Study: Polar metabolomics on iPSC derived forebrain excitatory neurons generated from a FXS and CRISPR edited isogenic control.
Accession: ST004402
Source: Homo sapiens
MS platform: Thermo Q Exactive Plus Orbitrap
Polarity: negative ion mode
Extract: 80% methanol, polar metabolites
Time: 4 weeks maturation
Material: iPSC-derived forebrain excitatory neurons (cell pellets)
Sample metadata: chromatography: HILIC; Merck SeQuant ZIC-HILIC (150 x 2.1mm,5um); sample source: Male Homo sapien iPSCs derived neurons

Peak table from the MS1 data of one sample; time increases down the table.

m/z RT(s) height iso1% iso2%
220.900 714 5.2e4 - -
132.039 714 4.0e4 - -
153.030 714 3.7e4 - -
94.971 714 3.0e4 - -
98.966 715 1.8e5 - -
103.002 715 3.1e4 - -
115.029 717 3.6e4 - -
162.030 717 3.4e4 - -
239.105 718 5.8e4 - -
185.046 718 5.1e4 - -
212.057 718 4.5e4 - -
219.088 718 4.2e4 - -
172.070 718 3.7e4 - -
158.054 718 3.6e4 - -
149.054 718 3.5e4 - -
227.105 718 3.4e4 - -
220.084 718 3.3e4 - -
98.973 718 3.1e4 - -
201.089 718 3.1e4 - -
254.105 718 3.1e4 - -
117.020 719 7.9e4 - -
115.050 719 4.3e4 - -
104.024 719 4.0e4 - -
107.037 719 3.8e4 - -
84.019 719 3.4e4 - -
71.012 719 3.3e4 - -
207.088 719 3.1e4 - -
115.003 721 3.4e4 - -
231.014 722 4.2e4 - -
162.959 722 3.2e4 - -
116.906 724 1.6e5 - -
105.045 725 2.5e5 - -
81.044 725 2.5e5 - -
579.028 725 7.9e4 18 5
143.035 725 5.4e4 - -
142.040 725 4.9e4 - -
115.029 725 4.6e4 - -
118.004 725 4.3e4 - -
149.035 725 4.0e4 - -
238.910 727 8.1e4 - -
139.006 727 4.5e4 - -
217.073 727 4.5e4 - -
386.034 728 8.2e4 10 9
232.893 728 3.6e4 - -
159.893 728 3.3e4 - -
297.153 728 3.2e4 - -
216.916 730 4.5e4 - -
80.964 731 2.7e5 - -
74.992 731 1.0e5 - -
358.870 731 3.1e4 - -
236.870 733 3.3e4 - -
144.066 733 3.1e4 - -
76.969 734 2.7e5 - -
90.970 734 2.4e5 - -
189.041 737 3.1e4 - -
80.964 738 2.7e5 - -
116.927 738 2.1e5 - -
172.070 738 3.1e4 - -
241.084 740 7.0e4 - -
155.035 740 5.2e4 - -
185.046 740 5.1e4 - -
231.014 740 5.0e4 - -
217.073 740 4.9e4 - -
149.035 740 4.6e4 - -
132.039 740 4.5e4 - -
215.093 740 4.3e4 - -
177.041 740 4.2e4 - -
212.057 740 3.7e4 - -
118.004 740 3.6e4 - -
211.097 740 3.1e4 - -
98.023 741 2.1e5 - -
238.898 741 4.0e4 - -
79.029 741 3.9e4 - -
188.093 741 3.7e4 - -
278.891 741 3.5e4 - -
156.942 741 3.3e4 - -
80.964 743 2.6e5 - -
117.045 743 4.1e4 - -
312.891 743 3.1e4 - -
187.098 743 3.1e4 - -
90.970 744 2.3e5 - -
111.008 744 2.0e5 - -
252.924 744 7.8e4 - -
193.023 744 3.2e4 - -
162.959 746 4.2e4 - -
178.884 747 6.6e4 - -
274.873 747 4.4e4 - -
294.868 747 3.1e4 - -
71.012 749 3.3e4 - -
94.003 750 9.2e4 - -
132.019 750 5.4e4 - -
197.894 750 3.6e4 - -
123.030 750 3.4e4 - -
94.040 750 3.2e4 - -
119.035 750 3.1e4 - -
192.911 751 3.1e4 - -
140.011 751 3.1e4 - -
125.899 753 3.5e4 - -
200.173 754 3.4e4 - -
107.933 754 3.4e4 - -
